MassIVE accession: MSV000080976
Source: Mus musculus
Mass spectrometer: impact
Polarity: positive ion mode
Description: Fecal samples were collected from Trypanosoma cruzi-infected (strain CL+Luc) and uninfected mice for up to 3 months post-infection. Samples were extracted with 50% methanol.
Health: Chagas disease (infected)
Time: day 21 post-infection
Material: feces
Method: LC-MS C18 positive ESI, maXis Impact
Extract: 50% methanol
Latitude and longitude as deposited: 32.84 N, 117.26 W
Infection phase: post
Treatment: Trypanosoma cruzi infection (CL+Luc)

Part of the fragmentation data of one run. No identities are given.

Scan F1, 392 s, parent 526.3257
[
89.066 : 1
95.090 : 2
103.080 : 3
109.108 : 2
117.096 : 2
126.029 : 3
131.076 : 15
142.030 : 2
149.104 : 1
165.096 : 12
166.098 : 2
175.141 : 1
201.102 : 5
223.133 : 2
230.125 : 3
333.159 : 2
371.224 : 2
385.221 : 2
490.315 : 25
490.816 : 19
491.315 : 7
526.326 : 100
]

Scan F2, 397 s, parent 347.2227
[
81.077 : 35
93.076 : 26
95.092 : 55
97.072 : 15
105.073 : 14
107.091 : 21
109.108 : 48
121.106 : 31
122.112 : 13
123.049 : 21
123.123 : 19
135.122 : 28
139.117 : 30
145.108 : 16
147.120 : 21
149.137 : 13
159.124 : 14
161.136 : 14
261.226 : 66
279.236 : 100
280.239 : 35
347.223 : 32
]

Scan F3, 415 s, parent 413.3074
[
81.075 : 9
85.035 : 12
93.075 : 9
95.091 : 9
107.093 : 10
109.107 : 14
123.123 : 12
133.105 : 8
135.123 : 23
137.065 : 100
138.068 : 10
149.139 : 13
161.139 : 11
163.081 : 21
175.082 : 8
177.096 : 35
178.100 : 8
191.112 : 24
215.184 : 11
337.211 : 14
355.221 : 12
397.312 : 8
]

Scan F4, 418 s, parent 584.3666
[
103.081 : 3
117.097 : 2
131.075 : 16
132.080 : 2
133.096 : 1
148.011 : 2
149.140 : 1
175.139 : 2
189.117 : 1
201.100 : 2
230.123 : 4
231.123 : 1
259.143 : 3
327.182 : 1
403.228 : 1
519.332 : 1
548.357 : 25
548.858 : 15
549.360 : 5
549.865 : 2
551.351 : 1
584.367 : 100
]

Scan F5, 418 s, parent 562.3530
[
103.081 : 3
131.076 : 15
132.079 : 1
133.092 : 1
175.137 : 1
181.086 : 1
201.102 : 3
230.122 : 3
259.144 : 2
288.161 : 1
327.186 : 1
403.233 : 1
491.306 : 2
497.318 : 1
509.316 : 1
526.342 : 29
526.845 : 13
527.347 : 8
527.848 : 2
559.353 : 2
560.352 : 1
562.354 : 100
]

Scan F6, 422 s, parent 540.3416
[
99.083 : 1
103.045 : 2
117.095 : 2
131.076 : 1
132.107 : 1
175.139 : 2
201.101 : 1
230.124 : 1
303.146 : 1
303.183 : 1
313.200 : 1
361.185 : 1
389.250 : 1
419.231 : 1
429.286 : 1
477.271 : 1
504.333 : 4
504.835 : 2
505.333 : 2
511.336 : 2
511.841 : 1
540.341 : 100
]

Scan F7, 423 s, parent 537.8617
[
103.044 : 29
117.096 : 78
131.076 : 54
132.105 : 33
147.071 : 16
175.139 : 18
184.077 : 18
233.178 : 26
242.285 : 21
259.140 : 21
313.207 : 17
361.188 : 49
362.189 : 19
389.258 : 17
419.224 : 38
477.269 : 21
504.334 : 100
504.834 : 39
505.332 : 17
511.337 : 52
535.308 : 25
536.317 : 19
]

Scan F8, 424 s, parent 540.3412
[
87.051 : 1
99.087 : 1
103.045 : 2
117.097 : 4
131.075 : 1
132.107 : 1
175.140 : 3
242.292 : 1
303.148 : 2
313.202 : 1
353.202 : 1
361.186 : 2
389.252 : 1
419.230 : 2
477.265 : 1
504.325 : 3
504.833 : 2
505.334 : 1
511.336 : 3
511.842 : 1
535.314 : 1
540.341 : 100
]

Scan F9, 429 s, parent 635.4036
[
89.067 : 1
103.081 : 4
117.095 : 3
131.076 : 22
132.079 : 1
133.091 : 2
175.136 : 2
189.115 : 2
193.119 : 1
201.103 : 3
259.142 : 2
327.179 : 2
353.212 : 1
403.232 : 2
421.237 : 1
599.388 : 22
599.891 : 17
600.395 : 6
600.893 : 2
632.377 : 1
633.388 : 2
635.401 : 100
]

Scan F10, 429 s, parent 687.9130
[
117.098 : 32
131.076 : 26
157.107 : 21
175.139 : 16
210.049 : 39
228.061 : 11
233.179 : 14
279.238 : 12
308.078 : 19
366.120 : 45
424.165 : 59
482.206 : 45
540.246 : 31
541.246 : 14
545.373 : 13
545.875 : 15
574.392 : 15
598.285 : 15
684.401 : 15
684.897 : 20
685.395 : 14
687.915 : 100
]

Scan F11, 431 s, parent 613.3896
[
103.082 : 3
117.097 : 2
131.077 : 16
132.079 : 1
175.137 : 1
189.118 : 3
193.121 : 1
201.099 : 1
230.119 : 1
259.143 : 2
313.200 : 1
317.207 : 1
331.220 : 1
443.265 : 1
548.354 : 1
577.377 : 23
577.878 : 14
578.379 : 7
578.884 : 2
610.373 : 1
611.349 : 1
613.388 : 100
]

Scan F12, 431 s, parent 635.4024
[
103.081 : 2
117.096 : 3
131.076 : 22
189.118 : 2
201.102 : 2
230.123 : 2
259.141 : 2
288.163 : 2
321.211 : 7
335.193 : 2
339.224 : 37
340.228 : 4
353.202 : 5
357.235 : 62
358.237 : 4
375.244 : 24
599.392 : 19
599.891 : 13
600.398 : 6
600.880 : 2
633.407 : 3
635.402 : 100
]
